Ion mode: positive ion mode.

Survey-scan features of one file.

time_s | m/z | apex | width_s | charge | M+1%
870 | 100.012 | 1.9e1 | 19 | - | -
870 | 538.193 | 1.3e1 | 4 | - | -
870 | 840.493 | 9.1e0 | 6 | - | -
870 | 367.186 | 3.7e1 | 9 | - | -
870 | 483.262 | 2.8e1 | 5 | - | -
870 | 369.180 | 1.6e1 | 4 | - | -
870 | 241.893 | 1.5e1 | 4 | - | -
870 | 506.456 | 1.3e1 | 7 | - | -
870 | 618.591 | 1.1e1 | 4 | - | -
871 | 352.319 | 5.2e1 | 7 | - | -
871 | 532.471 | 1.0e1 | 3 | - | -
871 | 378.367 | 1.0e1 | 4 | - | -
871 | 496.475 | 1.3e1 | 4 | - | -
872 | 140.994 | 4.4e1 | 7 | - | -
872 | 484.496 | 1.2e1 | 5 | - | -
872 | 602.548 | 1.1e1 | 4 | - | -
872 | 641.116 | 1.7e1 | 6 | - | -
872 | 408.366 | 1.3e1 | 4 | - | -
873 | 449.259 | 3.2e1 | 4 | - | -
873 | 290.610 | 2.3e1 | 5 | - | -
873 | 291.617 | 1.5e1 | 4 | - | -
873 | 142.989 | 1.7e1 | 4 | - | -
874 | 483.276 | 2.3e1 | 4 | - | -
874 | 338.344 | 2.2e1 | 5 | - | -
874 | 101.073 | 3.1e1 | 7 | - | -
874 | 186.977 | 2.7e1 | 4 | - | -
874 | 600.416 | 1.3e1 | 5 | - | -
874 | 538.525 | 1.1e1 | 3 | - | -
875 | 271.092 | 3.1e1 | 4 | - | -
875 | 417.239 | 2.2e1 | 8 | - | -
875 | 485.294 | 2.7e1 | 4 | - | -
875 | 506.246 | 2.2e1 | 7 | - | -
875 | 452.404 | 2.1e1 | 3 | - | -
875 | 578.560 | 1.4e1 | 3 | - | -
875 | 510.501 | 1.4e1 | 3 | - | -
876 | 496.460 | 1.3e1 | 4 | - | -
876 | 243.885 | 5.5e1 | 13 | - | -
876 | 543.191 | 2.3e1 | 5 | - | -
877 | 542.195 | 2.9e1 | 10 | - | -
877 | 115.967 | 2.5e1 | 24 | - | -
877 | 576.544 | 1.5e1 | 6 | - | -
877 | 138.974 | 1.5e1 | 5 | - | -
877 | 967.558 | 2.0e1 | 5 | - | -
877 | 566.554 | 1.1e1 | 5 | - | -
877 | 658.484 | 1.0e1 | 5 | - | -
878 | 140.997 | 5.0e1 | 12 | - | -
878 | 304.974 | 1.6e1 | 6 | - | -
878 | 443.325 | 1.2e1 | 5 | - | -
879 | 245.879 | 2.3e1 | 3 | - | -
879 | 145.961 | 2.0e1 | 8 | - | -
879 | 615.407 | 1.1e1 | 5 | - | -
880 | 314.276 | 4.5e1 | 17 | - | -
880 | 540.187 | 3.2e1 | 9 | - | -
880 | 337.276 | 2.8e1 | 3 | - | -
880 | 466.430 | 1.5e1 | 5 | - | -
880 | 504.457 | 1.1e1 | 3 | - | -
880 | 352.323 | 5.6e1 | 5 | - | -
880 | 660.294 | 5.5e1 | 5 | 1 | 31
880 | 507.275 | 4.5e1 | 7 | - | -
880 | 485.290 | 3.5e1 | 4 | - | -
880 | 271.094 | 3.3e1 | 5 | - | -
880 | 967.540 | 1.7e1 | 9 | - | -
880 | 397.379 | 1.0e1 | 5 | - | -
880 | 823.258 | 1.0e1 | 3 | - | -
881 | 724.364 | 5.0e1 | 3 | - | -
881 | 780.257 | 4.3e1 | 5 | 1 | 45
881 | 449.263 | 3.7e1 | 8 | - | -
881 | 360.111 | 3.0e1 | 6 | - | -
881 | 589.240 | 2.2e1 | 4 | - | -
881 | 588.750 | 1.9e1 | 3 | - | -
881 | 1021.435 | 9.5e0 | 5 | - | -
881 | 389.145 | 2.6e1 | 3 | - | -
881 | 223.987 | 2.5e1 | 7 | - | -
881 | 506.258 | 2.3e1 | 3 | - | -
881 | 388.643 | 1.6e1 | 6 | - | -
882 | 721.375 | 5.7e1 | 4 | - | -
882 | 668.340 | 5.1e1 | 6 | - | -
882 | 727.475 | 3.6e1 | 4 | - | -
882 | 368.632 | 3.0e1 | 5 | - | -
882 | 101.069 | 2.3e1 | 4 | - | -
882 | 733.400 | 1.7e1 | 5 | - | -
882 | 687.120 | 1.4e1 | 5 | - | -
882 | 881.190 | 1.0e1 | 5 | - | -
882 | 620.611 | 2.2e1 | 3 | - | -
882 | 366.629 | 1.8e1 | 4 | - | -
882 | 540.543 | 1.8e1 | 7 | - | -
882 | 360.613 | 1.2e1 | 3 | - | -
882 | 101.506 | 1.0e1 | 4 | - | -
883 | 485.280 | 3.0e1 | 7 | - | -
883 | 601.437 | 1.6e1 | 7 | - | -
883 | 117.961 | 1.1e1 | 3 | - | -
883 | 507.266 | 5.1e1 | 5 | - | -
883 | 383.183 | 2.8e1 | 6 | - | -
883 | 639.128 | 2.3e1 | 4 | - | -
883 | 497.303 | 2.2e1 | 5 | 1 | 36
883 | 241.884 | 2.1e1 | 6 | - | -
883 | 564.554 | 1.6e1 | 8 | - | -
883 | 144.987 | 1.6e1 | 5 | - | -
883 | 269.080 | 1.3e1 | 4 | - | -
883 | 596.614 | 1.3e1 | 8 | - | -
